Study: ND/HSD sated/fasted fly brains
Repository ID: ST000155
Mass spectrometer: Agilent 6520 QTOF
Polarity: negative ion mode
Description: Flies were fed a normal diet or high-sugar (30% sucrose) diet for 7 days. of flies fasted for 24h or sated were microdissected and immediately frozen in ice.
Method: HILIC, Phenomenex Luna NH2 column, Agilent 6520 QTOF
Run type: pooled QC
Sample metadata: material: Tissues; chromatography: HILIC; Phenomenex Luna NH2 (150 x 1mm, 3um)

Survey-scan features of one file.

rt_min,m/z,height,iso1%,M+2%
12.67,218.102,2.2e3,-,-
12.67,386.856,9.8e2,-,-
12.67,470.941,7.2e2,-,-
12.68,508.943,1.3e3,-,-
12.68,240.881,1.2e3,-,-
12.68,276.941,1.0e3,-,-
12.70,328.899,1.2e3,-,-
12.70,691.973,9.1e2,-,-
12.70,136.934,8.5e2,-,-
12.73,262.932,1.5e3,-,-
12.73,282.975,7.3e2,-,-
12.75,344.937,1.8e3,-,-
12.75,340.989,1.6e3,-,-
12.75,304.857,1.4e3,-,-
12.77,402.984,1.3e3,-,-
12.77,516.948,1.1e3,-,-
12.77,238.889,1.1e3,-,-
12.77,410.822,9.4e2,-,-
12.77,590.947,7.5e2,-,-
12.78,492.988,2.3e3,22,-
12.78,574.988,1.0e3,-,-
12.78,187.990,9.6e2,-,-
12.78,344.856,8.6e2,-,-
12.78,143.107,8.6e2,-,-
12.80,185.994,2.2e3,-,-
12.80,286.903,1.6e3,-,-
12.80,426.948,1.5e3,-,-
12.80,143.021,1.2e3,-,-
12.80,183.005,1.0e3,-,-
12.80,180.933,9.5e2,-,-
12.80,224.934,7.9e2,-,-
12.80,346.017,7.7e2,-,-
12.80,422.991,7.7e2,-,-
12.80,550.941,7.2e2,-,-
12.80,207.976,7.1e2,-,-
12.82,246.897,2.1e3,-,-
12.82,338.927,9.0e2,-,-
12.82,458.828,7.9e2,-,-
12.82,412.815,7.5e2,-,-
12.83,279.058,1.3e3,-,-
12.83,232.020,1.1e3,-,-
12.83,384.951,9.2e2,-,-
12.83,314.021,8.7e2,-,-
12.85,99.006,1.3e3,-,-
12.85,368.891,8.7e2,-,-
12.87,213.012,7.9e2,-,-
12.88,344.944,1.6e3,-,-
12.88,400.868,8.0e2,-,-
12.90,352.861,2.0e3,-,-
12.90,258.986,1.4e3,-,-
12.90,532.979,1.1e3,-,-
12.92,434.947,1.9e3,-,-
12.92,176.044,1.4e3,-,-
12.92,532.968,9.3e2,-,-
12.93,306.934,7.3e2,-,-
12.95,262.939,1.4e3,-,-
12.95,354.860,1.0e3,-,-
12.95,177.984,1.0e3,-,-
12.95,458.837,8.4e2,-,-
12.97,392.936,1.2e3,-,-
12.97,156.956,9.6e2,-,-
12.97,247.984,7.4e2,-,-
12.97,306.027,7.0e2,-,-
12.98,450.978,1.8e3,-,-
12.98,257.044,9.2e2,-,-
12.98,193.054,7.7e2,-,-
13.00,354.855,7.0e2,-,-
13.02,248.973,1.4e3,-,-
13.03,270.940,2.4e3,-,-
13.03,255.233,1.7e3,-,-
13.03,427.008,1.6e3,-,-
13.03,358.937,1.6e3,-,-
13.03,257.046,1.0e3,-,-
13.03,434.859,9.1e2,-,-
13.03,450.830,8.0e2,-,-
13.05,276.942,2.1e3,-,-
13.05,310.928,1.4e3,-,-
13.05,164.974,1.0e3,-,-
13.05,376.902,1.0e3,-,-
13.05,392.856,9.6e2,-,-
13.05,456.844,7.8e2,-,-
13.05,506.830,7.6e2,-,-
13.07,334.897,1.5e3,-,-
13.07,246.898,1.5e3,-,-
13.07,310.932,1.4e3,-,-
13.08,450.974,1.4e3,-,-
13.08,320.968,9.3e2,-,-
13.08,344.866,8.1e2,-,-
13.08,288.971,7.9e2,-,-
13.08,288.898,7.7e2,-,-
13.10,94.981,1.5e3,-,-
13.10,285.100,1.2e3,-,-
13.10,516.801,7.9e2,-,-
13.12,258.983,1.5e3,-,-
13.13,400.867,1.6e3,-,-
13.13,238.959,1.1e3,-,-
13.13,380.925,7.2e2,-,-
13.15,336.904,9.8e2,-,-
13.17,440.876,7.7e2,-,-
13.18,228.931,2.1e3,-,-
13.20,358.938,1.2e3,-,-
13.20,227.200,7.2e2,-,-
13.22,141.124,1.2e3,-,-
13.22,217.003,9.9e2,-,-
13.22,292.895,8.7e2,-,-
13.25,314.923,7.3e2,-,-
13.27,302.947,1.3e3,-,-
13.27,174.954,1.1e3,-,-
13.27,176.930,1.0e3,-,-
13.28,304.936,8.0e2,-,-
13.28,162.961,7.6e2,-,-
13.30,262.943,1.1e3,-,-
13.30,214.934,9.0e2,-,-
13.32,156.953,1.6e3,-,-
13.33,286.903,1.5e3,-,-
13.33,158.950,8.3e2,-,-
13.35,230.922,1.0e3,-,-
13.37,204.914,1.4e3,-,-
13.37,336.958,8.3e2,-,-
13.37,358.887,7.8e2,-,-
13.40,310.878,1.0e3,-,-
13.40,691.980,7.5e2,-,-
13.42,456.838,9.5e2,-,-
13.43,98.952,1.3e3,-,-
13.43,400.868,1.3e3,-,-
13.43,178.981,7.8e2,-,-
13.47,262.948,1.2e3,-,-
13.47,180.946,8.8e2,-,-
13.52,155.946,8.5e2,-,-
13.52,217.004,8.5e2,-,-
13.52,310.926,7.8e2,-,-
13.53,156.955,1.6e3,-,-
13.53,220.943,7.5e2,-,-
13.55,344.864,8.1e2,-,-
13.58,258.984,8.8e2,-,-
13.58,177.982,8.7e2,-,-
13.62,310.881,1.2e3,-,-
13.62,257.046,9.2e2,-,-
13.65,122.967,1.8e3,-,-
13.65,255.106,1.4e3,-,-
13.65,178.060,8.3e2,-,-
13.67,280.963,9.1e2,-,-
13.67,171.138,8.1e2,-,-
13.68,286.908,1.4e3,-,-
13.68,180.945,7.4e2,-,-
13.68,158.949,7.2e2,-,-
13.70,400.869,7.9e2,-,-
13.72,156.952,1.8e3,-,-
13.72,247.040,1.1e3,-,-
13.72,350.868,9.7e2,-,-
13.72,244.905,9.7e2,-,-
13.72,164.972,9.2e2,-,-
13.72,230.920,8.4e2,-,-
13.77,176.928,1.3e3,-,-
13.77,310.881,1.3e3,-,-
13.77,262.952,1.2e3,-,-
13.78,691.972,7.1e2,-,-
13.80,174.105,8.7e2,-,-
13.82,195.085,2.2e3,-,-
13.85,178.058,9.8e2,-,-
13.85,214.931,9.4e2,-,-
13.85,292.904,8.6e2,-,-
13.87,276.940,1.3e3,-,-
13.88,193.054,8.2e2,-,-
13.90,131.082,2.3e3,-,-
13.90,336.904,1.2e3,-,-
13.93,334.896,8.0e2,-,-
13.95,310.887,1.3e3,-,-
13.95,270.936,1.0e3,-,-
13.95,214.936,9.0e2,-,-
13.98,204.912,2.1e3,-,-
13.98,244.906,8.1e2,-,-
14.02,254.904,1.0e3,-,-
14.05,993.500,8.4e2,93,-
14.08,230.917,8.9e2,-,-
14.10,216.920,7.0e2,-,-
14.12,992.998,1.1e3,-,-
14.13,174.954,1.6e3,-,-
14.13,156.954,1.5e3,-,-
14.13,234.923,7.9e2,-,-
14.13,211.062,7.8e2,-,-
14.15,255.108,1.1e3,-,-
14.18,156.987,1.2e3,-,-
14.22,248.971,1.4e3,-,-
14.22,253.023,7.5e2,-,-
14.23,989.976,1.4e3,102,-
14.23,156.990,1.0e3,-,-
14.23,181.009,7.4e2,-,-
14.25,217.002,1.1e3,-,-
14.25,314.925,8.8e2,-,-
14.25,214.926,7.9e2,-,-
14.28,986.968,9.4e2,82,-
14.30,220.888,7.7e2,-,-
14.30,151.026,7.4e2,-,-
14.32,310.892,1.1e3,-,-
14.32,976.962,8.8e2,-,-
14.33,975.962,1.2e3,109,-
14.35,966.478,1.4e3,-,-
14.37,247.044,1.2e3,-,-
14.37,283.263,1.2e3,-,-
